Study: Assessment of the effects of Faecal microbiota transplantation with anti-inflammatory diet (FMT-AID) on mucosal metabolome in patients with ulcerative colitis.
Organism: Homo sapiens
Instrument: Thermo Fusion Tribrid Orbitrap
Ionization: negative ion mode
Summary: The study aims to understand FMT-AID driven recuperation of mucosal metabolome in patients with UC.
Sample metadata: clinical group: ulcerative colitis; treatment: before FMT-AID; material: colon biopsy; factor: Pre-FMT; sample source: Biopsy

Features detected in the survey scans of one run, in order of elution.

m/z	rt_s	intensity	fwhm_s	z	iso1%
136.863	6	1.5e5	16	-	-
111.009	6	1.1e4	21	-	-
399.011	12	1.1e4	21	-	-
396.891	13	1.1e4	19	-	-
176.901	15	1.1e4	19	-	-
116.931	17	1.4e4	17	-	-
292.909	17	1.2e4	21	-	-
163.040	19	1.1e4	21	-	-
259.816	20	4.4e4	28	-	-
377.858	20	1.3e4	21	-	-
257.819	22	1.5e5	28	-	-
116.931	22	1.4e4	10	-	-
201.932	22	1.3e4	17	-	-
84.009	22	1.3e4	7	-	-
112.004	22	1.3e4	23	-	-
256.822	22	1.1e4	14	-	-
322.905	22	1.1e4	14	-	-
351.113	22	1.1e4	21	-	-
255.822	24	1.6e5	28	-	-
136.863	24	1.2e5	7	-	-
163.847	24	1.2e4	7	-	-
96.962	24	1.1e4	16	-	-
579.028	24	1.1e4	19	-	-
370.003	24	1.1e4	19	-	-
207.837	25	1.7e5	30	-	-
205.840	25	1.7e5	30	-	-
209.834	25	4.5e4	28	-	-
127.870	27	4.9e4	30	-	-
173.926	29	2.2e5	7	-	-
129.936	29	1.9e5	7	-	-
100.934	29	1.6e5	7	-	-
144.923	29	1.5e5	7	-	-
170.833	29	1.3e5	5	-	-
230.909	29	1.1e5	5	-	-
134.895	29	9.1e4	5	-	-
116.921	29	6.4e4	7	-	-
163.897	29	5.8e4	5	-	-
365.885	29	4.6e4	9	-	-
226.928	29	2.2e4	10	-	-
146.961	31	1.8e5	9	-	-
102.989	31	1.6e5	7	-	-
132.923	31	9.0e4	9	-	-
178.949	31	8.1e4	9	-	-
158.983	31	6.7e4	7	-	-
204.967	31	5.6e4	7	-	-
158.982	31	4.7e4	7	-	-
116.986	31	4.4e4	7	-	-
173.007	32	6.1e4	12	-	-
256.977	32	4.3e4	5	-	-
142.996	34	1.3e5	12	-	-
213.086	36	2.0e5	7	-	-
158.971	36	2.3e4	9	-	-
145.098	38	1.7e5	7	-	-
533.880	38	9.1e4	9	-	-
141.015	39	1.7e5	9	-	-
295.001	41	2.5e5	7	-	-
79.957	41	2.5e5	5	-	-
126.012	41	2.2e5	5	-	-
295.032	41	1.9e5	7	-	-
237.092	41	1.5e5	9	-	-
161.045	41	1.4e5	9	-	-
132.027	43	2.6e5	8	-	-
251.990	43	2.4e5	12	-	-
218.025	43	2.3e5	7	-	-
287.050	43	1.8e5	7	-	-
124.010	43	1.5e5	7	-	-
132.034	43	1.4e5	8	-	-
287.087	43	1.3e5	5	-	-
130.051	43	1.1e5	14	-	-
267.964	43	8.7e4	10	-	-
173.468	43	8.4e4	10	-	-
113.024	43	7.6e4	14	-	-
201.023	45	2.6e5	7	-	-
189.019	45	2.6e5	10	-	-
103.024	45	2.4e5	7	-	-
133.012	45	2.4e5	8	-	-
188.023	45	2.0e5	8	-	-
361.077	45	1.8e5	5	-	-
202.025	45	1.6e5	8	-	-
129.021	45	1.6e5	7	-	-
146.041	45	1.4e5	7	-	-
133.027	45	1.2e5	7	-	-
161.024	45	1.2e5	8	-	-
160.028	45	9.8e4	7	-	-
247.023	45	8.5e4	7	-	-
341.110	46	2.5e5	7	-	-
345.098	46	1.3e5	7	-	-
190.998	46	1.2e5	7	-	-
321.079	46	1.1e5	8	-	-
163.006	46	8.6e4	8	-	-
112.052	46	6.1e4	8	-	-
220.083	48	2.3e5	7	-	-
161.026	48	2.2e5	7	-	-
119.035	48	2.2e5	10	-	-
337.057	48	2.1e5	7	-	-
261.073	48	2.1e5	8	-	-
247.058	48	2.0e5	8	-	-
117.000	48	1.7e5	8	-	-
165.977	48	1.7e5	7	-	-
336.061	48	1.6e5	9	-	-
185.057	48	1.3e5	8	-	-
205.033	48	1.3e5	7	-	-
243.967	48	1.0e5	7	-	-
229.047	48	9.0e4	7	-	-
114.056	48	5.8e4	7	-	-
763.194	50	2.4e5	5	-	-
285.019	50	2.4e5	8	-	-
248.044	50	2.4e5	7	-	-
243.039	50	2.0e5	7	-	-
193.036	50	2.0e5	10	-	-
149.045	50	1.8e5	10	-	-
101.024	50	1.7e5	31	-	-
258.076	50	1.6e5	12	-	-
323.041	50	1.5e5	7	-	-
429.059	50	1.4e5	5	-	-
384.038	50	1.3e5	9	-	-
258.039	50	1.3e5	16	-	-
272.066	50	1.3e5	12	-	-
223.046	50	1.2e5	12	-	-
347.999	50	1.2e5	5	-	-
139.980	50	1.1e5	9	-	-
122.966	50	1.1e5	11	-	-
219.015	50	8.7e4	18	-	-
205.036	50	8.6e4	11	-	-
159.939	50	8.4e4	12	-	-
368.060	50	8.1e4	7	-	-
219.978	50	7.8e4	7	-	-
177.021	50	6.5e4	10	-	-
105.019	51	2.0e5	10	-	-
232.903	51	2.0e5	11	-	-
85.029	51	1.4e5	21	-	-
233.007	51	1.3e5	7	-	-
207.068	51	8.6e4	9	-	-
160.066	51	7.8e4	12	-	-
379.083	51	7.6e4	7	-	-
152.002	51	6.1e4	21	-	-
521.971	53	1.5e5	7	-	-
330.880	53	1.3e5	16	-	-
304.035	53	1.2e5	14	-	-
254.016	53	1.1e5	7	-	-
145.014	53	9.1e4	18	-	-
342.072	53	9.0e4	16	-	-
220.943	53	8.8e4	16	-	-
259.031	53	8.7e4	14	-	-
423.994	53	6.8e4	7	-	-
170.902	53	6.4e4	11	-	-
364.986	53	6.0e4	27	-	-
176.940	53	4.7e4	27	-	-
417.939	53	4.7e4	7	-	-
202.932	53	4.0e4	16	-	-
344.917	53	3.9e4	7	-	-
398.887	55	2.4e5	16	-	-
164.836	55	2.0e5	20	-	-
500.127	55	1.8e5	19	-	-
245.007	55	1.6e5	14	-	-
197.801	55	1.1e5	20	-	-
163.025	55	1.1e5	19	-	-
303.050	55	1.0e5	9	-	-
314.994	55	9.9e4	14	-	-
296.983	55	9.8e4	14	-	-
195.804	55	9.1e4	28	-	-
221.852	55	8.7e4	7	-	-
459.101	55	7.6e4	9	-	-
390.082	55	7.6e4	20	-	-
361.019	55	7.2e4	16	-	-
300.910	55	6.7e4	11	-	-
291.013	55	6.2e4	20	-	-
527.103	55	6.1e4	12	-	-
397.891	55	5.7e4	20	-	-
379.029	55	5.6e4	34	-	-
433.944	55	4.9e4	9	-	-
440.049	55	4.1e4	9	-	-
266.990	55	3.9e4	12	-	-
426.059	55	3.8e4	9	-	-
186.866	55	3.7e4	28	-	-
308.110	55	3.7e4	9	-	-
419.069	57	2.6e5	12	-	-
496.864	57	1.8e5	18	-	-
288.988	57	1.4e5	16	-	-
304.116	57	1.3e5	11	-	-
428.857	57	1.3e5	12	-	-
194.952	57	1.0e5	28	-	-
428.058	57	8.9e4	18	-	-
112.988	57	8.4e4	14	-	-
223.849	57	8.1e4	7	-	-
210.983	57	7.6e4	12	-	-
402.012	57	6.8e4	11	-	-
194.951	57	6.3e4	32	-	-
187.109	57	5.5e4	11	-	-
310.979	57	5.5e4	30	-	-
512.040	57	4.9e4	12	-	-
414.063	57	4.6e4	9	-	-
247.004	57	4.1e4	7	-	-
272.055	57	3.9e4	7	-	-
158.847	57	3.5e4	16	-	-
560.940	57	3.1e4	14	-	-
253.050	58	2.5e5	28	-	-
116.072	58	2.3e5	9	-	-
254.992	58	1.8e5	11	-	-
356.993	58	1.7e5	11	-	-
158.925	58	1.7e5	30	-	-
409.044	58	1.4e5	18	-	-
273.039	58	1.3e5	37	-	-
444.821	58	1.2e5	16	-	-
518.138	58	1.0e5	14	-	-
175.840	58	1.0e5	20	-	-
194.942	58	8.7e4	11	-	-
421.040	58	8.1e4	18	-	-
391.034	58	7.4e4	16	-	-
368.964	58	7.4e4	9	-	-
624.013	58	6.5e4	16	-	-
222.842	58	6.4e4	41	-	-
434.865	58	6.2e4	30	-	-
402.093	58	5.7e4	9	-	-
439.050	58	5.6e4	27	-	-
176.931	58	5.6e4	28	-	-
315.885	58	5.6e4	16	-	-
184.002	58	5.3e4	21	-	-
390.946	58	5.2e4	7	-	-
167.997	58	4.7e4	23	-	-
495.868	58	4.6e4	11	-	-
382.820	58	4.3e4	18	-	-
333.896	58	3.9e4	21	-	-
477.111	58	3.8e4	9	-	-
617.206	58	3.7e4	9	-	-
231.864	58	3.0e4	16	-	-
123.009	58	2.6e4	14	-	-
510.860	60	2.5e5	16	-	-
370.980	60	2.3e5	9	-	-
476.959	60	2.2e5	34	-	-
602.031	60	1.9e5	14	-	-
574.937	60	1.9e5	28	-	-
388.066	60	1.8e5	20	-	-
435.056	60	1.6e5	7	-	-
552.955	60	1.6e5	25	-	-
197.802	60	1.5e5	21	-	-
98.974	60	1.4e5	35	-	-
134.865	60	1.4e5	18	-	-
284.843	60	1.4e5	28	-	-
290.089	60	1.3e5	21	-	-
427.055	60	1.3e5	16	-	-
329.005	60	1.2e5	30	-	-
211.001	60	1.1e5	23	-	-
195.805	60	1.1e5	35	-	-
178.940	60	1.0e5	30	-	-
488.878	60	9.5e4	20	-	-
463.027	60	8.7e4	11	-	-
134.866	60	7.8e4	16	-	-
375.039	60	7.6e4	9	-	-
526.036	60	7.4e4	18	-	-
189.004	60	7.1e4	9	-	-
408.956	60	7.0e4	28	-	-
608.838	60	6.6e4	20	-	-
538.119	60	6.5e4	16	-	-
174.017	60	6.0e4	7	-	-
486.043	60	6.0e4	16	-	-
436.967	60	5.9e4	27	-	-
336.888	60	5.9e4	37	-	-
237.026	60	5.9e4	11	-	-
666.108	60	5.3e4	18	-	-
319.044	60	5.3e4	41	-	-
280.988	60	5.3e4	7	-	-
542.798	60	5.2e4	12	-	-
404.985	60	5.1e4	21	-	-
506.934	60	4.7e4	16	-	-
292.916	60	4.5e4	16	-	-
266.959	60	3.7e4	37	-	-
399.011	60	3.2e4	34	-	-
567.125	60	3.2e4	18	-	-
262.765	60	2.8e4	14	-	-
535.120	62	1.4e5	9	-	-
243.063	62	1.4e5	12	-	-
268.984	62	1.3e5	34	-	-
326.066	62	1.2e5	21	-	-
369.000	62	1.1e5	188	-	-
173.843	62	9.0e4	23	-	-
442.121	62	8.9e4	12	-	-
332.111	62	8.8e4	7	-	-
462.963	62	7.0e4	20	-	-
549.064	62	6.2e4	32	-	-
314.897	62	5.8e4	23	-	-
395.049	62	5.1e4	9	-	-
478.098	62	4.9e4	16	-	-
248.979	62	4.8e4	32	-	-
341.040	62	4.5e4	9	-	-
261.009	62	4.0e4	35	-	-
374.906	62	3.8e4	23	-	-
273.824	62	3.6e4	9	-	-
236.024	62	3.6e4	14	-	-
544.926	62	3.6e4	21	-	-
414.887	62	3.3e4	9	-	-
271.827	62	2.8e4	11	-	-
366.027	62	2.8e4	23	-	-
364.945	64	2.1e5	28	-	-
257.880	64	1.8e5	14	-	-
159.011	64	1.5e5	14	-	-
471.043	64	1.1e5	9	-	-
259.877	64	1.1e5	14	-	-
363.034	64	1.0e5	18	-	-
207.015	64	9.6e4	32	-	-
350.042	64	9.2e4	12	-	-
332.032	64	8.8e4	12	-	-
343.052	64	8.7e4	16	-	-
154.975	64	8.3e4	46	-	-
617.031	64	6.6e4	25	-	-
672.914	64	6.1e4	20	-	-
484.988	64	6.0e4	25	-	-
315.061	64	5.7e4	7	-	-
337.078	64	3.9e4	11	-	-
609.156	64	3.9e4	18	-	-
170.848	64	3.7e4	18	-	-
172.845	64	3.6e4	16	-	-
408.025	64	2.9e4	16	-	-
593.981	64	2.6e4	11	-	-
238.977	66	2.0e5	16	-	-
231.028	66	2.0e5	41	-	-
133.011	66	1.9e5	11	-	-
350.951	66	1.4e5	16	-	-
429.021	66	1.2e5	34	-	-
294.928	66	1.2e5	23	-	-
133.018	66	1.1e5	11	-	-
245.811	66	1.0e5	16	-	-
289.018	66	5.1e4	11	-	-
194.954	66	5.0e4	23	-	-
237.981	66	4.6e4	9	-	-
296.895	66	4.3e4	28	-	-
532.843	66	4.1e4	28	-	-
292.915	66	3.6e4	23	-	-
381.813	67	2.0e5	32	-	-
424.967	67	1.8e5	28	-	-
194.943	67	1.8e5	14	-	-
133.017	67	1.7e5	14	-	-
261.806	67	1.5e5	18	-	-
356.993	67	1.5e5	18	-	-
232.940	67	9.7e4	14	-	-
221.903	67	9.5e4	16	-	-
167.837	67	9.2e4	20	-	-
496.004	67	9.1e4	30	-	-
639.767	67	7.7e4	20	-	-
443.813	67	7.4e4	28	-	-
269.880	67	5.6e4	7	-	-
446.821	67	5.5e4	25	-	-
293.856	67	5.0e4	11	-	-
327.993	67	4.8e4	30	-	-
271.877	67	4.6e4	7	-	-
328.969	67	4.3e4	12	-	-
434.072	67	3.6e4	9	-	-
650.932	67	3.6e4	11	-	-
428.848	67	3.1e4	27	-	-
209.809	69	2.4e5	12	-	-
156.866	69	2.1e5	30	-	-
331.948	69	2.1e5	11	-	-
100.934	69	2.1e5	23	-	-
144.923	69	1.8e5	19	-	-
207.811	69	1.6e5	14	-	-
151.874	69	1.4e5	30	-	-
489.043	69	1.4e5	34	-	-
211.806	69	1.2e5	14	-	-
713.955	69	9.4e4	11	-	-
169.834	69	9.0e4	18	-	-
389.954	69	6.4e4	7	-	-
214.996	69	5.9e4	11	-	-
260.017	69	5.9e4	39	-	-
407.965	69	5.6e4	14	-	-
138.890	69	5.5e4	25	-	-
318.705	69	5.3e4	21	-	-
321.024	69	5.1e4	18	-	-
384.821	69	4.6e4	19	-	-
448.928	69	3.3e4	9	-	-
615.977	71	2.2e5	11	-	-
160.941	71	2.1e5	41	-	-
582.076	71	1.9e5	12	-	-
456.067	71	1.3e5	11	-	-
343.021	71	1.1e5	28	-	-
396.888	71	1.0e5	30	-	-
321.809	71	9.7e4	34	-	-
539.981	71	8.5e4	11	-	-
316.708	71	8.5e4	18	-	-
268.050	71	8.5e4	41	-	-
541.790	71	7.7e4	25	-	-
680.054	71	7.7e4	9	-	-
546.064	71	7.2e4	21	-	-
637.959	71	6.9e4	12	-	-
259.031	71	6.9e4	11	-	-
314.711	71	6.5e4	14	-	-
159.965	71	6.3e4	32	-	-
133.019	71	6.2e4	9	-	-
560.080	71	6.2e4	35	-	-
438.982	71	6.0e4	30	-	-
190.973	71	5.9e4	16	-	-
126.980	71	5.7e4	44	-	-
532.084	71	4.1e4	9	-	-
194.955	71	3.7e4	11	-	-
381.880	71	3.7e4	14	-	-
446.949	71	3.7e4	21	-	-
386.928	71	3.6e4	23	-	-
417.022	71	3.2e4	23	-	-
306.940	71	3.0e4	25	-	-
148.044	73	2.0e5	11	-	-
197.895	73	1.9e5	23	-	-
